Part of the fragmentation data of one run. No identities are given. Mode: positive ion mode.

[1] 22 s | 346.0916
81.0301 ... 44
112.9942 ... 144
136.0553 ... 999
181.0278 ... 133
183.0255 ... 135
186.9439 ... 68
328.9908 ... 56

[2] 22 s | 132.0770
86.0941 ... 402
87.0523 ... 68
90.0527 ... 999
114.0625 ... 55

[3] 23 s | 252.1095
112.8952 ... 466
114.8899 ... 113
136.0626 ... 999
176.0638 ... 263
178.0034 ... 141
178.0226 ... 106
179.1066 ... 142
191.9850 ... 257
192.0136 ... 110
192.0357 ... 275
192.0495 ... 220
193.9949 ... 74
235.1702 ... 600
252.1129 ... 330

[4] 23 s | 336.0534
112.8954 ... 370
112.9069 ... 132
114.8916 ... 363
136.9402 ... 999
137.9432 ... 331
138.9382 ... 895
139.9141 ... 719
139.9406 ... 457
234.9279 ... 158
235.9185 ... 725
236.9141 ... 433
237.8907 ... 452
237.9177 ... 671
261.9247 ... 647

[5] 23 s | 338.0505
112.8955 ... 321
114.8947 ... 456
136.9439 ... 354
138.9385 ... 586
139.9441 ... 537
165.9641 ... 999
181.9606 ... 570
237.9177 ... 622
239.8871 ... 305
239.9032 ... 547
239.9209 ... 312
261.9242 ... 490
263.9228 ... 273
263.9480 ... 218

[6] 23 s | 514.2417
136.9398 ... 501
150.0917 ... 155
164.0930 ... 182
192.1026 ... 137
218.9421 ... 155
234.9181 ... 400
235.9214 ... 174
316.9195 ... 184
317.9228 ... 338
333.1435 ... 208
333.8982 ... 194
351.1564 ... 339
415.8995 ... 224
514.2391 ... 999

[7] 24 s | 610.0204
112.8957 ... 591
136.9402 ... 999
234.9164 ... 963
236.9160 ... 439
241.9980 ... 653
292.8753 ... 599
294.8720 ... 623
308.8489 ... 738
310.8391 ... 723
316.9142 ... 500
331.9318 ... 457
332.8947 ... 737
334.8873 ... 496
549.8668 ... 671

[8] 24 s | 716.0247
112.8948 ... 367
136.9397 ... 519
234.9169 ... 999
241.9969 ... 381
292.8778 ... 633
294.8716 ... 473
308.8517 ... 579
310.8469 ... 479
316.9244 ... 497
332.8905 ... 655
334.8896 ... 410
519.8465 ... 485
617.8019 ... 479
617.9321 ... 711

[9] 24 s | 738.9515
136.9384 ... 837
218.9438 ... 484
234.9183 ... 942
292.8768 ... 664
294.8741 ... 657
316.9218 ... 610
332.8928 ... 800
444.7344 ... 532
512.8849 ... 486
540.7141 ... 455
542.7081 ... 999
558.6843 ... 549
580.7385 ... 472
640.6914 ... 984

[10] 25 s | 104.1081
58.0684 ... 914
59.0756 ... 97
60.0842 ... 999
104.1096 ... 949

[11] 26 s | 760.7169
286.8022 ... 329
292.8730 ... 466
294.8701 ... 368
308.8479 ... 540
310.8449 ... 356
332.8958 ... 288
466.7799 ... 681
482.7592 ... 292
562.7662 ... 227
564.7607 ... 999
580.7352 ... 539
580.9005 ... 252
662.7419 ... 351
760.7131 ... 907

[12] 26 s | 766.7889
136.9391 ... 149
234.9174 ... 257
292.8764 ... 892
308.8513 ... 385
316.9225 ... 325
332.8952 ... 292
390.8499 ... 227
472.8585 ... 511
488.8301 ... 607
528.8530 ... 152
570.8352 ... 660
586.8130 ... 496
668.8054 ... 316
766.7896 ... 999

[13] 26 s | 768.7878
234.9173 ... 179
292.8760 ... 339
294.8726 ... 509
308.8526 ... 166
310.8488 ... 259
316.9193 ... 227
332.8954 ... 153
474.8559 ... 343
488.8336 ... 165
490.8290 ... 377
572.8276 ... 461
588.8081 ... 358
670.8055 ... 354
768.7844 ... 999

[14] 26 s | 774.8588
136.9399 ... 265
218.9430 ... 318
234.9169 ... 372
300.9472 ... 278
308.8501 ... 313
316.9216 ... 878
332.8940 ... 415
398.9228 ... 307
496.8994 ... 803
578.7385 ... 431
578.8979 ... 551
594.8762 ... 888
676.8806 ... 412
774.8611 ... 999

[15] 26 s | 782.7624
136.9404 ... 135
234.9179 ... 245
292.8758 ... 519
308.8509 ... 733
316.9226 ... 168
332.8956 ... 406
390.8510 ... 190
406.8290 ... 182
488.8304 ... 805
504.8062 ... 341
586.8063 ... 999
602.7839 ... 432
684.7852 ... 348
782.7625 ... 841

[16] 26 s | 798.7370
112.8956 ... 59
136.9399 ... 87
210.8725 ... 96
234.9165 ... 263
308.8507 ... 669
332.8967 ... 482
406.8237 ... 222
430.8755 ... 90
504.8038 ... 814
528.8505 ... 164
602.7820 ... 999
626.8316 ... 118
700.7614 ... 202
798.7336 ... 564

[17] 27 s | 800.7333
210.8760 ... 98
234.9182 ... 303
308.8534 ... 340
310.8480 ... 451
332.8965 ... 333
334.8962 ... 149
408.8216 ... 250
504.8093 ... 272
506.8007 ... 760
528.8461 ... 126
602.7767 ... 110
604.7746 ... 999
702.7472 ... 166
800.7342 ... 637

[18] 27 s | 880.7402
234.9187 ... 130
292.8753 ... 256
308.8503 ... 420
332.8956 ... 342
390.8527 ... 116
488.8285 ... 541
504.8031 ... 286
512.8738 ... 120
586.8074 ... 661
602.7853 ... 310
610.8639 ... 116
684.7860 ... 371
782.7554 ... 458
880.7390 ... 999

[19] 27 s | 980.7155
308.8483 ... 112
310.8487 ... 134
332.8969 ... 152
334.8949 ... 122
488.8307 ... 236
490.8310 ... 205
504.8015 ... 136
506.8035 ... 164
588.8140 ... 260
602.7889 ... 123
604.7800 ... 289
784.7518 ... 263
882.7328 ... 417
980.7162 ... 999

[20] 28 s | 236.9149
136.9410 ... 470
138.9389 ... 999
176.8750 ... 55
236.9167 ... 155

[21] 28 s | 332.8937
136.9409 ... 999
234.9186 ... 570
332.8954 ... 162

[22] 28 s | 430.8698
136.9405 ... 892
234.9180 ... 999
332.8951 ... 686
430.8716 ... 78

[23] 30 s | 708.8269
136.9411 ... 317
176.8759 ... 153
218.9457 ... 200
234.9184 ... 952
316.9205 ... 748
332.8943 ... 999
414.8952 ... 402
414.9202 ... 180
430.8680 ... 134
512.8758 ... 889
528.8430 ... 85
528.8534 ... 148
610.8262 ... 78
610.8510 ... 797

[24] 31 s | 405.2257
105.0706 ... 45
106.0735 ... 26
121.0649 ... 34
122.0687 ... 20
136.9398 ... 12
147.0648 ... 11
208.9711 ... 16
223.0248 ... 13
267.1167 ... 12
268.1237 ... 14
345.1222 ... 45
388.1825 ... 199
405.2233 ... 999

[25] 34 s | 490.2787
104.1078 ... 999
414.2201 ... 117
490.2755 ... 124

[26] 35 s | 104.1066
58.0682 ... 343
59.0756 ... 22
60.0833 ... 434
104.1092 ... 999

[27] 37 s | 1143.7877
376.2599 ... 561
393.2867 ... 999
751.5114 ... 287
768.5386 ... 761
1143.7904 ... 177

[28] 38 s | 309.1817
85.0672 ... 15
112.8933 ... 22
139.1146 ... 12
193.1208 ... 33
209.1324 ... 31
291.1677 ... 36
291.2014 ... 18
291.2303 ... 18
292.2043 ... 233
309.1842 ... 999

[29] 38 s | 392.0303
113.0599 ... 899
136.9474 ... 349
149.0248 ... 841
167.0362 ... 321
195.0386 ... 278
253.1264 ... 396
292.2211 ... 340
302.8969 ... 346
320.9015 ... 267
332.1605 ... 861
360.2199 ... 377
375.2310 ... 675
375.2461 ... 282
376.2602 ... 999

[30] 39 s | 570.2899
116.9680 ... 134
195.0356 ... 999
570.2863 ... 869

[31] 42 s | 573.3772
91.0569 ... 69
181.1023 ... 53
195.0366 ... 84
198.1279 ... 757
376.2634 ... 47
415.2172 ... 115
453.1303 ... 35
453.1618 ... 38
513.1713 ... 132
573.3786 ... 999

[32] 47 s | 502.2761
88.0770 ... 215
119.0867 ... 96
130.0482 ... 32
135.0833 ... 33
147.0795 ... 36
195.0345 ... 15
218.1118 ... 49
281.1421 ... 33
295.1251 ... 22
415.2096 ... 210
442.2318 ... 63
485.3103 ... 33
485.3367 ... 109
502.2804 ... 999

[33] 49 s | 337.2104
59.0645 ... 71
158.1443 ... 21
174.9130 ... 22
195.0383 ... 54
201.0505 ... 27
209.1233 ... 24
216.9493 ... 84
277.0243 ... 87
279.0952 ... 217
296.0385 ... 19
301.2222 ... 29
319.1960 ... 190
319.2215 ... 20
337.2137 ... 999

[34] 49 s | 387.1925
59.0627 ... 80
175.0160 ... 372
206.9330 ... 43
231.0798 ... 87
275.0660 ... 91
327.0735 ... 63
331.1299 ... 816
352.2266 ... 37
387.1957 ... 999

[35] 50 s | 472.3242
131.0721 ... 52
135.0804 ... 53
163.1123 ... 58
179.1077 ... 46
195.0347 ... 109
197.1173 ... 208
292.2021 ... 78
329.1556 ... 455
337.2606 ... 63
367.9857 ... 66
437.3200 ... 72
455.2365 ... 183
455.3087 ... 357
472.3293 ... 999

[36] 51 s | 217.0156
59.0648 ... 9
91.0536 ... 19
98.9763 ... 140
107.0507 ... 32
118.0883 ... 11
157.0148 ... 27
158.0121 ... 71
161.0931 ... 12
173.0841 ... 19
175.0298 ... 9
175.9909 ... 9
176.0274 ... 17
189.1236 ... 22
217.0180 ... 999

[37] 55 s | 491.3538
116.9684 ... 128
195.0358 ... 999
371.2240 ... 56
392.2545 ... 93
491.3472 ... 210

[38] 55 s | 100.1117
53.0422 ... 42
55.0572 ... 999
83.0871 ... 736
100.1138 ... 539

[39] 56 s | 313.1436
91.0539 ... 999
115.0566 ... 202
118.0821 ... 69
119.0933 ... 70
119.1029 ... 46
121.0271 ... 117
130.0607 ... 73
149.0226 ... 924
149.0565 ... 104
178.0781 ... 85
193.0989 ... 89
205.0844 ... 252
209.1245 ... 61
278.2371 ... 106

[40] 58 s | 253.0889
59.0630 ... 349
88.9375 ... 48
116.9675 ... 674
134.9783 ... 55
195.0358 ... 999
253.0876 ... 102

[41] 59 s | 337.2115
59.0642 ... 73
161.0936 ... 21
201.0563 ... 16
216.9536 ... 88
259.1664 ... 36
277.0270 ... 18
277.0999 ... 18
277.1539 ... 65
279.0913 ... 167
279.1085 ... 51
295.1855 ... 57
319.1969 ... 284
320.1932 ... 20
337.2108 ... 999

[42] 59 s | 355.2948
59.0629 ... 999
103.0766 ... 93
161.0927 ... 87
163.0782 ... 58
187.1548 ... 50
266.9928 ... 60
269.1719 ... 60
294.9284 ... 125
295.2010 ... 71
319.2161 ... 90
319.2312 ... 49
337.2601 ... 134
338.1977 ... 67
355.2933 ... 700

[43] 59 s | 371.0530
59.0620 ... 367
59.0721 ... 71
59.0782 ... 71
116.9682 ... 399
152.9913 ... 76
195.0345 ... 782
268.2610 ... 97
268.2747 ... 101
293.0001 ... 53
310.9931 ... 326
329.0114 ... 446
353.0431 ... 520
371.0486 ... 999

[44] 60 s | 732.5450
115.0699 ... 8
117.0926 ... 34
175.1306 ... 33
175.1404 ... 19
184.0728 ... 71
233.1718 ... 22
291.2128 ... 25
349.2347 ... 9
390.2911 ... 34
407.3079 ... 20
523.4106 ... 42
715.5120 ... 184
732.5419 ... 999

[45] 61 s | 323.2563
59.0640 ... 105
81.0721 ... 61
98.9769 ... 60
104.9919 ... 127
109.1000 ... 58
121.1017 ... 61
193.1600 ... 77
193.1662 ... 57
262.9780 ... 250
262.9948 ... 67
265.1479 ... 67
305.2431 ... 783
306.2134 ... 145
323.2532 ... 999

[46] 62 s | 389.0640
116.9677 ... 277
134.9793 ... 58
195.0358 ... 999
371.0548 ... 203

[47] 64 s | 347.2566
81.0751 ... 125
91.0557 ... 199
119.0876 ... 101
153.1332 ... 69
195.0403 ... 78
198.1338 ... 78
209.0923 ... 81
237.0735 ... 57
287.1371 ... 789
329.2509 ... 438
347.2592 ... 999

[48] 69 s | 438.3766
89.0625 ... 155
100.1132 ... 118
116.9685 ... 112
133.0887 ... 208
149.0387 ... 74
195.0347 ... 266
195.0431 ... 159
239.1460 ... 401
244.2622 ... 999
256.9629 ... 117
385.3506 ... 72
421.2480 ... 125
421.3575 ... 162
438.3745 ... 315

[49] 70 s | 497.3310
124.9971 ... 44
127.0056 ... 21
184.0736 ... 293
185.0760 ... 226
186.0786 ... 210
187.0789 ... 75
217.0549 ... 14
261.0419 ... 31
377.1209 ... 25
437.1989 ... 20
477.3115 ... 28
479.3317 ... 55
497.3294 ... 999

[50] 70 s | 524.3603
97.0998 ... 73
247.2010 ... 44
339.2879 ... 999
352.2717 ... 70
390.1780 ... 55
515.8291 ... 63
515.8445 ... 51
516.3228 ... 63
524.3535 ... 364

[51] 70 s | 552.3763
184.0723 ... 395
494.3208 ... 999
552.3689 ... 107

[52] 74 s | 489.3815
89.0605 ... 54
121.0651 ... 51
133.0856 ... 80
165.0902 ... 46
177.1127 ... 49
233.1899 ... 49
234.1942 ... 58
277.2135 ... 65
278.2201 ... 108
359.2074 ... 132
360.2081 ... 306
472.3343 ... 999

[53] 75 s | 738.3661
184.0729 ... 285
526.3238 ... 51
542.5780 ... 50
544.3395 ... 999
738.3601 ... 186

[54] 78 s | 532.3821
124.9993 ... 49
133.0860 ... 45
184.0730 ... 999
233.1920 ... 54
277.2188 ... 91
403.2347 ... 122
473.2071 ... 202
514.3327 ... 62
515.3570 ... 432
532.3812 ... 788

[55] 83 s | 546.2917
124.9987 ... 48
184.0733 ... 999
185.0758 ... 235
186.0770 ... 168
449.3983 ... 49
485.2029 ... 97
486.1922 ... 114
486.2227 ... 42
487.2153 ... 187
487.2375 ... 66
528.3359 ... 178
529.3638 ... 75
529.3809 ... 42
546.2914 ... 960

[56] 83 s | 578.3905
184.0735 ... 499
479.1931 ... 68
520.3394 ... 999
578.3962 ... 102

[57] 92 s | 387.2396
267.1627 ... 999
285.1723 ... 228
327.1881 ... 170
345.1983 ... 41

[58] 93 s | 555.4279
184.0739 ... 418
185.0767 ... 119
267.1636 ... 176
495.3680 ... 181
496.2414 ... 45
496.3390 ... 75
497.2671 ... 43
497.2882 ... 45
497.3424 ... 999

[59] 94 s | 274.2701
57.0362 ... 67
60.0475 ... 111
69.0752 ... 69
81.0742 ... 40
95.0862 ... 54
123.1199 ... 49
155.1084 ... 42
212.2364 ... 81
221.2190 ... 99
226.2519 ... 343
238.2514 ... 137
256.2639 ... 999
257.1575 ... 71
257.2243 ... 107

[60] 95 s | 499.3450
60.0844 ... 15
104.1124 ... 20
127.0016 ... 17
184.0731 ... 213
185.0755 ... 98
185.0913 ... 47
186.0762 ... 205
187.0797 ... 40
195.0386 ... 34
316.2910 ... 35
337.1613 ... 36
373.9733 ... 57
481.3321 ... 86
499.3512 ... 999

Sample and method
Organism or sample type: Homo sapiens
Sample: method: positive mode QTOF; material: cultured liver cells; strain: HepG2
Dataset: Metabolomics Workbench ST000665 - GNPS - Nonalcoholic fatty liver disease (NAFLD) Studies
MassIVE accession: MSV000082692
